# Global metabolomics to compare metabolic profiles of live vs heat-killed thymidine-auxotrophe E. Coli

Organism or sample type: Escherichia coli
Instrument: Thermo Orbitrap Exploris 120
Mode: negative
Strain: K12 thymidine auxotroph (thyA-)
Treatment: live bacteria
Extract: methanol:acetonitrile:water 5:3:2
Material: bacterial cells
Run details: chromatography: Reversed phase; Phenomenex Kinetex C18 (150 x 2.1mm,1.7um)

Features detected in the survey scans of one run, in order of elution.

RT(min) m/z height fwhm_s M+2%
3.42 361.278 7.2e4 2 -
3.43 197.077 1.7e5 15 -
3.43 116.926 1.1e5 7 -
3.43 341.161 1.0e5 2 -
3.43 379.083 1.0e5 6 -
3.43 202.082 9.1e4 3 -
3.43 729.528 7.8e4 2 -
3.43 509.394 1.4e5 7 -
3.43 818.564 1.3e5 16 -
3.43 447.244 1.3e5 7 -
3.43 515.361 1.0e5 3 -
3.43 72.993 9.6e4 4 -
3.43 899.624 8.7e4 3 -
3.43 509.323 8.6e4 2 -
3.43 577.265 6.5e4 2 -
3.44 649.303 4.4e5 38 -
3.44 437.304 3.9e5 20 -
3.44 344.170 2.8e5 7 -
3.44 91.317 2.4e5 5 -
3.44 369.241 1.7e5 13 -
3.44 127.341 1.7e5 2 -
3.44 280.047 1.6e5 27 -
3.44 591.343 1.4e5 6 -
3.44 573.332 1.3e5 2 -
3.44 404.139 1.1e5 2 -
3.44 513.339 9.6e4 4 -
3.44 717.527 9.3e4 2 -
3.44 443.225 9.0e4 6 -
3.44 284.268 8.5e4 4 -
3.44 805.475 6.9e4 3 -
3.44 611.384 1.2e5 12 -
3.44 547.422 1.1e5 11 -
3.44 379.281 9.8e4 3 -
3.44 833.505 9.0e4 2 -
3.44 180.034 7.3e4 3 -
3.45 68.996 7.0e4 1 -
3.45 339.230 1.2e5 11 -
3.45 365.289 1.0e5 2 -
3.45 369.269 4.7e5 6 -
3.45 792.405 1.3e5 5 -
3.45 458.261 1.1e5 3 -
3.45 149.995 1.1e5 1 -
3.45 680.479 8.5e4 2 -
3.45 480.119 7.9e4 3 -
3.46 598.451 1.2e5 5 -
3.46 365.236 7.6e4 4 -
3.46 239.094 7.5e4 4 -
3.46 703.597 1.8e5 8 -
3.46 827.566 1.6e5 11 -
3.46 715.423 1.6e5 11 -
3.46 298.156 1.0e5 4 -
3.46 676.538 7.6e4 4 -
3.47 83.025 4.9e5 3 -
3.47 118.927 4.7e5 5 -
3.47 106.041 2.9e5 2 -
3.47 169.389 1.3e5 4 -
3.47 816.496 1.2e5 6 -
3.47 256.236 1.2e5 2 -
3.47 156.866 1.2e5 9 -
3.47 240.077 1.0e5 8 -
3.47 419.169 9.4e4 3 -
3.47 383.238 8.7e4 4 -
3.47 266.151 8.3e4 4 -
3.47 138.020 6.9e4 2 -
3.47 509.323 1.1e5 2 -
3.47 171.048 1.0e5 5 -
3.47 419.133 8.5e4 5 -
3.47 753.590 8.1e4 7 -
3.47 299.045 7.4e4 6 -
3.48 829.564 7.9e4 2 -
3.48 716.425 6.3e4 2 -
3.48 793.168 2.9e5 2 -
3.48 582.404 2.7e5 19 -
3.48 411.288 1.5e5 10 -
3.48 248.582 1.4e5 3 -
3.48 534.354 1.3e5 20 -
3.48 397.235 1.3e5 23 -
3.49 91.816 9.6e4 2 -
3.49 484.331 7.6e4 2 -
3.49 169.639 6.9e4 5 -
3.49 795.166 1.9e5 2 -
3.49 695.542 1.4e5 6 -
3.49 717.527 9.7e4 3 -
3.49 162.866 9.0e4 5 -
3.49 547.234 8.2e4 1 -
3.50 135.902 1.9e5 7 -
3.50 794.169 1.8e5 3 -
3.50 511.334 1.2e5 2 -
3.50 819.558 1.1e5 8 -
3.50 793.401 9.4e4 7 -
3.50 341.161 9.2e4 3 -
3.50 136.026 8.9e4 7 -
3.50 149.995 8.3e4 4 -
3.50 822.649 2.3e5 5 -
3.50 415.292 1.1e5 10 -
3.50 429.214 1.1e5 7 -
3.50 288.966 1.0e5 4 -
3.50 179.071 9.7e4 5 -
3.50 706.565 7.8e4 4 -
3.50 847.646 7.7e4 4 -
3.50 91.816 1.0e5 2 -
3.50 204.993 8.7e4 4 -
3.50 630.371 7.0e4 2 -
3.50 835.505 6.9e4 3 -
3.51 147.959 1.7e5 6 -
3.51 169.016 1.0e5 4 -
3.51 371.254 9.0e4 4 -
3.51 88.004 7.7e4 2 -
3.51 704.593 6.8e4 2 -
3.51 730.539 6.3e4 2 -
3.51 367.273 2.9e5 2 -
3.51 725.498 2.5e5 12 -
3.51 448.238 1.2e5 16 -
3.51 773.466 1.1e5 3 -
3.51 306.201 9.6e4 8 -
3.51 529.297 9.0e4 7 -
3.51 256.236 8.7e4 2 -
3.51 94.981 8.5e4 2 -
3.51 521.397 7.8e4 3 -
3.51 136.899 7.3e4 3 -
3.52 677.588 3.0e5 10 -
3.52 420.154 2.6e5 2 -
3.52 91.317 2.2e5 3 -
3.52 652.519 2.1e5 6 -
3.52 365.245 1.8e5 12 -
3.52 573.333 1.8e5 5 -
3.52 683.550 1.7e5 6 -
3.52 169.389 1.6e5 4 -
3.52 127.341 1.6e5 4 -
3.52 547.235 1.4e5 5 -
3.52 361.278 1.2e5 3 -
3.52 141.017 1.1e5 15 -
3.52 489.265 9.8e4 3 -
3.52 631.365 9.8e4 2 -
3.52 480.118 8.3e4 2 -
3.52 392.316 7.2e4 2 -
3.52 753.548 2.9e5 13 -
3.52 660.381 2.0e5 12 -
3.52 351.087 1.9e5 4 -
3.52 481.115 1.9e5 5 -
3.52 513.303 1.3e5 11 -
3.52 411.170 1.0e5 4 -
3.52 583.431 9.7e4 6 -
3.52 438.307 8.5e4 8 -
3.52 348.093 8.3e4 3 -
3.53 444.261 2.2e5 6 -
3.53 281.044 9.1e4 4 -
3.53 179.910 8.0e4 2 -
3.53 704.487 1.6e5 7 -
3.53 680.478 1.2e5 2 -
3.53 538.396 1.1e5 11 -
3.53 501.248 1.1e5 9 -
3.53 708.581 1.1e5 10 -
3.53 759.529 1.1e5 3 -
3.53 162.866 1.0e5 1 -
3.53 817.493 1.0e5 6 -
3.53 740.516 1.0e5 8 -
3.53 847.647 8.2e4 3 -
3.53 160.937 7.4e4 1 -
3.53 514.370 7.1e4 2 -
3.54 817.560 2.6e5 10 -
3.54 121.030 1.3e5 3 -
3.54 701.540 1.0e5 4 -
3.54 307.195 1.0e5 4 -
3.54 208.845 7.7e4 3 -
3.54 195.976 1.4e5 10 -
3.54 797.556 1.4e5 10 -
3.54 709.539 9.0e4 5 -
3.54 753.590 8.5e4 4 -
3.54 127.897 7.7e4 3 -
3.54 468.289 6.8e4 3 -
3.54 142.973 1.7e5 5 -
3.54 809.578 1.1e5 10 -
3.54 161.914 1.1e5 2 -
3.54 443.226 9.9e4 1 -
3.54 746.452 9.7e4 6 -
3.54 371.264 9.0e4 6 -
3.54 315.254 8.6e4 3 -
3.55 369.268 5.0e5 8 -
3.55 821.648 3.3e5 14 -
3.55 815.494 2.0e5 5 -
3.55 707.578 1.8e5 7 -
3.55 175.080 8.2e4 3 -
3.55 367.246 3.2e5 11 -
3.55 511.334 1.4e5 9 -
3.55 469.283 6.6e4 2 -
3.56 83.025 4.7e5 2 -
3.56 525.374 3.4e5 20 -
3.56 169.389 1.3e5 2 -
3.56 161.100 9.7e4 5 -
3.56 343.181 8.9e4 7 -
3.56 513.339 7.9e4 3 -
3.56 615.371 1.1e5 4 -
3.56 630.371 9.9e4 3 -
3.56 773.634 8.1e4 2 -
3.56 425.213 8.0e4 2 -
3.56 592.336 7.1e4 2 -
3.57 381.240 2.5e5 32 -
3.57 738.519 1.9e5 17 -
3.57 445.372 9.1e4 2 -
3.57 299.044 8.0e4 2 -
3.57 792.405 7.8e4 2 -
3.57 497.129 7.8e4 5 -
3.57 689.585 7.6e4 3 -
3.57 370.270 7.2e4 4 -
3.57 731.418 6.1e4 2 -
3.57 823.646 2.3e5 3 -
3.57 91.317 1.9e5 2 -
3.57 489.372 1.6e5 4 -
3.57 193.979 1.1e5 9 -
3.57 666.318 1.1e5 2 -
3.57 146.035 9.7e4 8 -
3.57 446.258 7.8e4 3 -
3.57 719.345 7.8e4 2 -
3.57 925.844 7.0e4 2 -
3.58 319.241 7.3e5 2 29
3.58 379.252 3.4e5 2 -
3.58 208.935 9.1e4 4 -
3.58 857.556 8.7e4 6 -
3.58 263.950 8.5e4 2 -
3.58 160.911 8.2e4 2 -
3.58 367.216 8.1e4 2 -
3.58 519.258 6.0e4 4 -
3.58 613.560 6.9e5 3 -
3.58 370.262 5.5e5 58 -
3.58 402.142 2.0e5 6 -
3.58 504.211 1.3e5 3 -
3.58 404.139 1.0e5 4 -
3.58 91.816 9.0e4 3 -
3.58 417.208 6.2e4 2 -
3.59 127.341 1.5e5 4 -
3.59 517.261 1.0e5 12 -
3.59 361.278 7.1e4 2 -
3.59 146.997 1.7e5 7 -
3.59 716.425 1.3e5 4 -
3.59 169.389 1.3e5 4 -
3.59 675.534 1.0e5 5 -
3.59 662.477 9.8e4 3 -
3.59 677.520 3.3e5 2 -
3.59 371.254 1.0e5 3 -
3.59 411.271 7.8e4 2 -
3.60 750.537 5.7e5 4 -
3.60 369.268 5.3e5 6 -
3.60 280.051 1.5e5 15 -
3.60 419.169 1.2e5 4 -
3.60 733.503 9.9e4 4 -
3.60 704.595 9.7e4 3 -
3.60 187.098 9.6e4 9 -
3.60 580.359 8.0e4 2 -
3.60 275.071 4.6e5 35 -
3.60 493.367 2.6e5 18 -
3.60 343.164 8.0e4 2 -
3.60 490.375 6.3e4 2 -
3.61 118.927 4.1e5 2 -
3.61 344.170 3.5e5 2 -
3.61 291.066 1.8e5 14 -
3.61 538.396 1.3e5 8 -
3.61 833.507 2.1e5 5 -
3.61 807.493 8.2e4 3 -
3.62 759.508 4.1e5 18 -
3.62 603.352 2.5e5 5 -
3.62 99.926 1.7e5 3 -
3.62 281.044 1.4e5 7 -
3.62 149.905 1.3e5 6 -
3.62 657.456 1.3e5 8 -
3.62 645.298 1.0e5 6 -
3.62 361.110 1.0e5 2 -
3.62 132.868 8.8e4 6 -
3.62 86.173 8.7e4 2 -
3.62 489.265 7.8e4 6 -
3.62 136.899 7.0e4 1 -
3.62 72.993 1.3e5 3 -
3.62 761.513 1.2e5 12 -
3.62 525.201 1.2e5 26 -
3.62 829.565 1.1e5 5 -
3.62 667.314 1.1e5 4 -
3.63 529.297 8.8e4 5 -
3.63 425.213 7.6e4 2 -
3.63 618.485 7.2e4 4 -
3.63 751.586 4.9e5 39 -
3.63 118.927 3.9e5 1 -
3.63 511.340 2.1e5 6 -
3.63 801.565 1.6e5 6 -
3.63 509.394 1.4e5 3 -
3.63 834.510 1.3e5 7 -
3.63 160.937 1.2e5 11 -
3.63 453.317 1.1e5 2 -
3.63 828.568 9.8e4 2 -
3.63 525.357 9.7e4 6 -
3.63 341.161 9.2e4 1 -
3.63 145.027 8.5e4 4 -
3.63 223.988 6.2e4 5 -
3.64 705.581 3.9e5 17 -
3.64 524.381 2.8e5 31 -
3.64 693.545 2.5e5 11 -
3.64 136.893 2.0e5 11 -
3.64 423.145 1.9e5 5 -
3.64 443.226 1.1e5 4 -
3.64 670.300 8.9e4 5 -
3.64 415.292 7.9e4 2 -
3.64 758.527 4.2e5 36 -
3.64 75.617 3.1e5 41 -
3.64 91.317 2.1e5 6 -
3.64 739.514 1.9e5 18 -
3.64 277.068 1.7e5 17 -
3.64 458.261 1.5e5 7 -
3.64 429.245 1.4e5 7 -
3.64 615.371 1.2e5 2 -
3.64 195.976 1.1e5 3 -
3.64 835.505 1.1e5 6 -
3.64 797.555 1.1e5 6 -
3.64 218.965 9.7e4 4 -
3.64 425.286 8.8e4 4 -
3.64 899.624 8.7e4 5 -
3.64 546.240 8.0e4 3 -
3.64 591.342 1.3e5 2 -
3.64 792.404 1.2e5 4 -
3.64 755.546 1.1e5 12 -
3.64 519.257 9.0e4 3 -
3.64 565.245 8.9e4 5 -
3.64 365.236 8.7e4 8 -
3.64 162.866 8.6e4 5 -
3.64 774.537 7.8e4 4 -
3.64 773.634 6.3e4 3 -
3.65 447.235 5.2e5 14 -
3.65 128.010 1.8e5 11 -
3.65 756.553 1.5e5 8 -
3.65 351.069 1.3e5 10 -
3.65 704.487 1.2e5 5 -
3.65 513.303 9.1e4 1 -
3.65 263.950 8.1e4 2 -
3.65 650.521 4.6e5 39 -
3.65 656.458 4.6e5 47 -
3.65 365.253 4.0e5 4 -
3.65 537.394 3.5e5 5 -
3.65 752.589 3.2e5 13 -
3.65 445.256 2.8e5 11 -
3.65 509.330 1.9e5 4 -
3.65 127.341 1.7e5 3 -
3.65 816.496 1.3e5 7 -
3.65 419.133 1.3e5 2 -
3.65 673.482 1.3e5 3 -
3.65 229.067 1.2e5 8 -
3.65 817.492 1.2e5 2 -
3.65 339.230 1.1e5 12 -
3.65 179.910 9.0e4 3 -
3.65 279.054 7.7e4 6 -
3.66 737.517 3.6e5 37 -
3.66 728.524 3.0e5 5 -
3.66 439.301 2.4e5 10 -
3.66 714.428 1.6e5 4 -
3.66 691.529 1.4e5 4 -
3.66 695.542 1.3e5 3 -
3.66 135.902 1.2e5 2 -
3.66 393.278 1.4e5 5 -
3.66 534.354 1.3e5 8 -
3.66 218.941 9.9e4 4 -
3.66 661.358 7.9e4 1 -
3.67 337.018 2.2e5 13 -
3.67 709.539 9.8e4 5 -
3.67 371.254 8.8e4 3 -
3.67 728.498 8.5e4 8 -
3.67 666.318 7.2e4 4 -
3.67 114.949 1.2e5 5 -
3.67 701.540 1.1e5 3 -
3.67 678.590 1.1e5 2 -
3.67 398.258 8.5e4 2 -
3.68 688.492 7.2e5 28 -
3.68 688.581 5.8e5 5 -
3.68 714.508 3.9e5 13 -
3.68 278.055 3.1e5 18 -
3.68 594.376 2.5e5 6 -
3.68 705.570 1.6e5 2 -
3.68 447.244 1.5e5 6 -
3.68 584.401 1.5e5 2 -
3.68 717.527 1.5e5 4 -
3.68 694.547 1.4e5 19 -
3.68 730.503 1.3e5 4 -
3.68 582.438 1.2e5 4 -
3.68 75.507 1.2e5 1 -
3.68 168.858 1.1e5 3 -
3.68 521.397 1.0e5 2 -
3.68 497.129 1.0e5 4 -
3.68 425.071 8.8e4 4 -
3.68 91.816 8.0e4 2 -
3.68 169.640 6.3e4 3 -
3.68 369.269 4.8e5 5 -
3.68 83.025 4.0e5 1 -
3.68 579.358 2.7e5 6 -
3.68 444.261 2.3e5 12 -
3.68 597.368 1.1e5 3 -
3.68 704.592 1.0e5 3 -
3.68 445.223 7.8e4 3 -
3.68 242.073 7.5e4 5 -
3.68 341.161 7.5e4 2 -
3.68 504.211 7.3e4 4 -
3.68 349.073 1.3e5 13 -
3.68 204.992 9.7e4 2 -
3.68 833.575 7.2e4 2 -
3.69 132.954 3.3e5 4 -
